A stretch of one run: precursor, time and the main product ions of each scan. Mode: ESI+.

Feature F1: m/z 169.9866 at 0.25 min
90.9047 263
100.0745 477
102.0378 1000
113.0717 846
123.0795 426
129.0467 550

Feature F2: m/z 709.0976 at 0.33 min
88.0767 150
291.0714 55
622.0305 1000
623.0320 131

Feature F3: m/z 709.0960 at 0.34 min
88.0771 173
622.0286 1000
623.0294 159

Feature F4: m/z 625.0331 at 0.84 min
477.9893 46
540.0063 111
622.0286 1000
623.0320 196

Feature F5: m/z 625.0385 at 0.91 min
477.9893 44
540.0067 123
622.0288 1000
623.0318 195

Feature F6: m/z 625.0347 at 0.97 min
477.9896 46
540.0065 118
558.0170 42
622.0287 1000
623.0316 196

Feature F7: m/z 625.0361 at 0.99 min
477.9893 46
540.0062 119
622.0286 1000
623.0317 194

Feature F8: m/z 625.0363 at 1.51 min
477.9888 42
540.0064 119
622.0290 1000
623.0320 195

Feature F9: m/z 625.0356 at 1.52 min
477.9900 42
540.0064 120
622.0288 1000
623.0318 196

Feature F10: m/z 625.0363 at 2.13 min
477.9902 45
540.0063 113
622.0284 1000
623.0320 194

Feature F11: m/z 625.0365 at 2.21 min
477.9888 46
540.0060 121
622.0286 1000
623.0317 201

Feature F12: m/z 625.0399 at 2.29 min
477.9893 43
540.0065 120
622.0289 1000
623.0320 202

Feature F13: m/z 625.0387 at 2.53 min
477.9900 47
540.0065 122
622.0289 1000
623.0316 197

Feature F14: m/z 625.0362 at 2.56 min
477.9900 44
540.0066 116
622.0287 1000
623.0315 201

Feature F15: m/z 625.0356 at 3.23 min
477.9902 43
540.0061 121
622.0286 1000
623.0317 202

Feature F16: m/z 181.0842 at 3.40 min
97.9695 137
108.0046 72
114.9477 46
123.0811 108
135.0142 307
136.0233 1000
137.0245 101
139.0770 120
150.0009 175
151.0363 63
163.0340 120
164.0415 604
165.0419 123
175.0254 41
177.0502 97
179.0640 698

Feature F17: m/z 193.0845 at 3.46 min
107.0496 402
122.0693 70
135.0454 1000
164.1180 181

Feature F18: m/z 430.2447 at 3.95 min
99.0468 60
102.0935 42
115.0396 107
123.1163 164
159.0656 292
160.0675 76
209.0800 87
216.1251 1000
217.1287 126
223.0942 65
237.1052 44
241.1160 41
273.0949 41
283.1148 44

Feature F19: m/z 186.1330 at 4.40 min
108.0037 323
122.0067 332
130.0401 50
138.9684 69
165.9787 1000
166.9824 152
167.9752 129

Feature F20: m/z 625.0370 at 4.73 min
477.9899 47
540.0070 122
622.0287 1000
623.0317 201

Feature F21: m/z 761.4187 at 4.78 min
120.0801 169
161.0942 63
261.1241 252
262.1225 68
267.1199 41
274.1746 88
276.1328 163
304.1646 50
332.1603 401
333.1613 60
347.2167 46
375.2020 68
389.1810 1000
390.1866 191
459.2195 47
460.2524 54
488.2491 456
489.2550 63
601.3323 94

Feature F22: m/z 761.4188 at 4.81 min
120.0822 89
161.0921 131
228.1334 76
261.1221 180
262.1314 40
274.1757 97
276.1356 98
332.1614 509
333.1610 80
389.1832 1000
390.1852 221
391.1871 47
460.2486 41
488.2498 359
489.2574 98
601.3319 48

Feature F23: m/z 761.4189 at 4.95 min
120.0819 127
261.1258 293
262.1255 66
276.1351 69
332.1609 407
333.1656 109
389.1833 1000
390.1857 206
391.1866 41
488.2508 343
489.2514 133
601.3326 124
602.3387 49

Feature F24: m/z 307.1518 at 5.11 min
203.1437 263
204.1486 48
219.1752 1000
220.1781 166
307.1517 79

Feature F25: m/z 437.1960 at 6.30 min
97.0663 90
101.0605 61
121.0630 122
123.0412 124
136.0845 57
147.1171 61
152.0649 55
157.0188 112
169.0495 86
171.0332 65
177.0903 77
179.0666 116
191.0669 68
193.0848 82
209.0792 116
237.0804 57
251.0937 68
259.0880 51
277.1424 53
307.1614 51
435.2400 89
437.1916 1000

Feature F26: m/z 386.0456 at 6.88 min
109.0661 70
123.0785 43
139.0751 45
162.0376 39
163.0343 177
164.0402 45
165.9779 48
175.0337 181
176.0401 120
177.0090 41
190.0595 73
205.0455 38
219.0591 57
220.0667 337
237.1064 54
252.0434 43
255.1206 70
298.9778 112
315.0041 54
342.0190 370
344.0146 50
386.0454 1000

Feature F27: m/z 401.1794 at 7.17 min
81.0714 721
99.0436 427
107.0855 276
111.0811 386
121.0653 738
121.1031 379
123.0426 1000
123.0807 669
137.0596 272
153.1280 276
180.1097 297
191.0720 352
197.0828 479
209.0533 269
211.0914 286
223.0936 286
237.1130 331
255.1174 462
267.1210 345
271.1557 283
283.2679 276
293.1403 345

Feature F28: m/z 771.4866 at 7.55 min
123.0433 59
137.0576 55
181.0835 24
184.0736 230
193.0819 31
197.0790 34
207.0963 18
209.0820 36
223.0958 22
237.1461 23
265.0990 19
311.1422 22
327.1446 18
341.3038 37
351.1832 22
353.1631 22
395.1668 20
397.1918 18
409.2206 19
425.2154 18
487.2147 23
771.4856 1000

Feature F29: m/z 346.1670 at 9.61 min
81.0720 79
95.0869 62
109.1028 167
123.1180 180
137.1334 61
166.9865 49
167.9946 1000
168.9967 80
169.9907 123
208.0252 200
234.0407 53
346.1660 166

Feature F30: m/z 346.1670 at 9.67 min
81.0711 63
95.0867 75
109.1023 156
123.1175 174
137.1337 57
166.9866 55
167.9945 1000
168.9972 93
169.9901 78
208.0258 206
234.0418 77
346.1665 160

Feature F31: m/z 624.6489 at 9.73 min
312.3274 661
313.3309 148
477.9911 48
540.0071 123
622.0302 1000
623.0334 188

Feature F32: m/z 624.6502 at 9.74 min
312.3274 318
313.3305 76
477.9906 50
540.0070 128
558.0178 41
622.0295 1000
623.0327 192

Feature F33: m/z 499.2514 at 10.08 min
121.0630 232
123.0430 1000
123.0809 330
137.0586 561
177.0904 237
179.0689 227
181.0858 495
193.0845 234
195.0998 398
197.0796 321
209.0795 642
221.1159 214
223.0947 405
235.1302 321
237.1101 623
251.1263 367
253.1053 404
255.1216 254
267.1225 386
293.1365 196
295.1513 296
497.2623 261

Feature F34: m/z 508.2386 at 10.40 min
95.0871 47
109.1026 73
121.1029 46
123.0435 44
123.1184 42
167.0901 40
171.1214 83
197.1358 52
225.1322 43
261.2222 45
277.1988 46
295.2100 1000
296.2131 224
297.2107 48
341.2516 310
342.2545 86
489.4685 42

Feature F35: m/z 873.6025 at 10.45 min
123.0429 31
137.0589 26
181.0839 24
195.0988 16
197.0794 31
209.0786 27
223.0944 14
237.1082 16
253.1088 14
255.1215 14
295.1579 14
311.1474 20
389.2498 13
415.1957 14
443.2248 15
455.2256 25
459.2289 20
499.2561 13
515.2492 14
737.5065 15
871.6276 14
873.6016 1000

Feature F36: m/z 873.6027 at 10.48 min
123.0421 30
137.0578 28
165.0551 15
179.0688 16
193.0816 17
195.0987 32
197.0807 26
209.0797 42
211.0984 16
223.0962 16
235.1316 17
237.1073 22
253.1050 17
255.1213 17
267.1202 19
283.1136 21
397.1799 19
403.1942 19
515.2460 15
563.3724 16
871.4280 15
873.6023 1000

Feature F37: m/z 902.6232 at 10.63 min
117.0930 14
123.0453 29
137.0584 26
181.0845 13
197.0790 20
211.0954 13
251.1239 19
253.1058 23
255.1247 13
283.1183 14
295.1539 14
297.1281 13
385.1826 13
389.2513 13
447.2892 17
483.2533 14
505.3380 16
622.0311 15
795.5436 14
796.5395 13
853.6089 15
902.6224 1000

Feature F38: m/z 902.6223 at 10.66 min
97.0643 13
117.0928 12
123.0426 29
137.0584 18
179.1103 12
181.0851 26
193.0849 15
197.0790 24
209.0795 16
211.0931 23
251.1269 15
267.1184 18
271.1153 19
415.1937 11
453.2130 13
471.2181 13
563.3712 17
621.4111 12
679.4605 11
737.5069 12
795.5399 18
902.6234 1000

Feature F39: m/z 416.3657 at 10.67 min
123.0816 45
150.0685 199
151.0763 1000
152.0815 136
177.0914 77
191.1076 218
416.3654 267

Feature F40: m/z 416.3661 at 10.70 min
123.0814 47
150.0685 193
151.0761 1000
152.0811 152
177.0921 79
191.1077 220
416.3656 258

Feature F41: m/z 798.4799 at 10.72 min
167.9946 1000
168.9971 107
169.9910 79
184.0753 70
337.2749 96
780.4693 165
781.4708 113
798.4788 178

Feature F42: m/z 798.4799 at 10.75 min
123.0426 40
167.9945 1000
168.9971 88
169.9905 79
184.0746 50
259.2063 45
337.2753 116
351.2528 43
780.4723 177
781.4742 117
782.4751 44
798.4805 154

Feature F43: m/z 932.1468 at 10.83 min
123.0439 27
137.0577 21
175.1335 12
181.0822 11
197.0786 17
197.1186 10
209.0800 19
211.0984 11
295.1523 11
311.1462 16
441.2133 9
447.2941 15
459.2248 18
499.2503 11
621.4258 13
622.0321 26
679.4634 18
737.4985 23
795.5493 11
853.6019 12
930.6379 11
932.1442 1000

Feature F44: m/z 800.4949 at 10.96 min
167.9945 1000
168.9967 105
169.9908 90
279.2327 55
337.2752 103
782.4856 225
783.4902 114
784.4897 53
800.4952 143

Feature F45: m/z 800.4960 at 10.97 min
167.9946 1000
168.9968 98
169.9907 77
279.2341 43
337.2762 98
782.4843 233
783.4877 127
784.4901 52
800.4956 141

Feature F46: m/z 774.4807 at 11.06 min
123.0426 128
123.0803 49
137.0580 65
167.9946 1000
168.9995 88
169.9903 73
184.0753 197
195.1001 48
197.0786 51
209.0773 63
237.1126 64
253.1059 53
255.1237 75
259.2061 86
277.2187 69
311.1507 48
313.2751 147
396.4161 50
443.2268 55
756.4716 199
757.4749 122
774.4777 192

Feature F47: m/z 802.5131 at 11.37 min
167.9943 1000
168.9968 90
169.9906 90
261.2242 44
279.2340 68
339.2899 71
784.4995 239
785.5018 140
786.4991 64
802.5092 146

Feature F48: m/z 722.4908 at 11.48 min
439.2045 151
440.2096 44
495.2674 788
496.2701 271
497.2751 46
551.3297 1000
552.3326 369
553.3351 67
607.3912 883
608.3947 378
609.3999 92
663.4533 631
664.4569 308
665.4601 65
685.4344 193
686.4406 49

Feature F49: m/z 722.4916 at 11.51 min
439.2043 158
440.2076 46
495.2671 858
496.2709 281
497.2728 45
551.3299 1000
552.3330 362
553.3370 74
607.3923 909
608.3948 371
609.3980 79
663.4536 616
664.4579 296
665.4621 64
685.4358 194
686.4396 42

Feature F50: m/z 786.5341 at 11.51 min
122.0974 68
124.0879 1000
125.0620 52
125.0880 84
439.2022 50
495.2672 271
496.2704 123
551.3300 429
552.3366 162
607.3904 450
608.3975 165
609.3983 54
663.4532 412
664.4561 191
665.4553 41

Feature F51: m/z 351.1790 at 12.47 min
123.0421 181
123.0798 124
179.0683 179
181.0852 166
193.0856 402
209.0811 163
223.0950 190
235.0940 520
235.1306 157
237.1107 313
249.1458 150
263.1602 120
279.1193 134
291.1269 195
291.1546 329
293.1370 1000
294.1406 136
295.1524 137
349.1663 198
349.1974 499
349.2375 137
351.1765 631

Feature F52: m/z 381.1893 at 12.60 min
121.0641 391
123.0431 533
137.0576 314
163.0729 249
177.0900 244
179.0675 462
179.1049 266
181.0851 229
193.0848 428
195.0992 276
209.0790 1000
223.0944 435
235.1304 363
237.1101 518
251.1261 194
253.1075 246
293.1734 188
321.1330 313
323.1462 202
379.1752 401
379.2139 332
381.1881 521

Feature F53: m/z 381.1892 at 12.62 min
121.0638 670
123.0427 494
163.0751 261
165.0545 191
177.0880 273
179.0697 228
179.1053 212
193.0836 470
195.1007 326
209.0796 1000
223.0952 415
233.1169 193
235.1328 192
237.1095 395
251.1243 208
267.1229 264
321.1304 301
323.1443 272
379.1731 361
379.2075 285
379.2366 230
381.1867 525

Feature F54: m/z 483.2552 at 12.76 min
123.0423 1000
137.0584 321
177.0905 331
179.0691 321
181.0852 353
193.0865 197
195.0979 339
197.0792 328
209.0788 551
223.0951 376
235.1329 190
237.1107 506
251.1263 281
253.1413 207
267.1196 229
277.1446 226
283.1141 197
293.1357 279
295.1532 230
353.1958 188
481.2413 203
481.2749 238

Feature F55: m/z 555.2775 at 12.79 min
123.0426 1000
137.0574 295
179.0688 279
181.0832 565
193.0843 334
195.0988 510
197.0802 281
209.0803 595
221.1153 261
223.0937 383
235.1315 327
237.1111 688
251.1257 300
253.1038 368
267.1214 281
283.1157 240
293.1380 336
295.1148 283
295.1508 252
311.1479 313
323.1457 241
553.2841 298

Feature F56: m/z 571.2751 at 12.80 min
123.0427 1000
137.0576 505
179.0687 292
181.0851 360
193.0839 289
195.1009 378
197.0793 523
209.0779 380
211.0951 238
217.1036 254
223.0954 370
237.1116 374
251.1257 266
253.1031 242
255.1209 362
293.1360 232
295.1178 282
295.1518 315
311.1451 282
313.1615 345
325.1622 408
329.1581 721

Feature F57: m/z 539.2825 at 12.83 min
123.0421 1000
137.0570 575
163.0747 403
177.0901 375
179.0683 338
179.1034 318
181.0845 610
193.0846 404
195.1013 472
197.0800 330
209.0791 417
223.0971 521
237.1106 718
251.1276 365
277.1416 385
279.1222 283
282.2787 333
293.1374 333
295.1144 351
295.1518 428
307.1516 284
537.2576 473

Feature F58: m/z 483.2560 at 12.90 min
123.0424 1000
137.0599 357
163.0731 320
165.0538 431
177.0905 415
179.0701 475
181.0842 810
193.0849 367
195.0999 458
197.0787 539
209.0797 774
221.1158 348
223.0949 309
235.1321 245
237.1111 924
251.1269 280
267.1213 310
295.1549 499
351.1772 253
481.2389 355
481.2734 353
483.2558 255

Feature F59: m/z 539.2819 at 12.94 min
121.0642 292
123.0422 730
137.0582 430
177.0878 293
179.0685 379
181.0839 559
193.0838 553
195.1009 422
197.0784 346
209.0798 369
223.0946 375
235.1318 258
237.1108 1000
251.1254 341
267.1213 459
282.2798 468
293.1365 392
295.1130 413
295.1514 677
311.1477 253
537.2618 539
539.2798 375

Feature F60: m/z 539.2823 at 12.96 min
123.0427 1000
137.0583 403
179.0688 334
181.0844 631
193.0844 401
195.0997 378
197.0790 451
209.0780 676
223.0944 384
235.1304 482
237.1098 611
251.1262 468
253.1045 340
267.1212 475
279.1211 373
282.2802 326
293.1347 388
295.1174 507
295.1517 420
307.1524 349
537.2580 505
539.2833 376

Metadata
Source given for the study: food metagenome
Instrument: maXis
Run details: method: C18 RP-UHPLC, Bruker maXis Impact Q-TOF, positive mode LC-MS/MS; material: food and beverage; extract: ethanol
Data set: Global Foodomics dataset 3500
Repository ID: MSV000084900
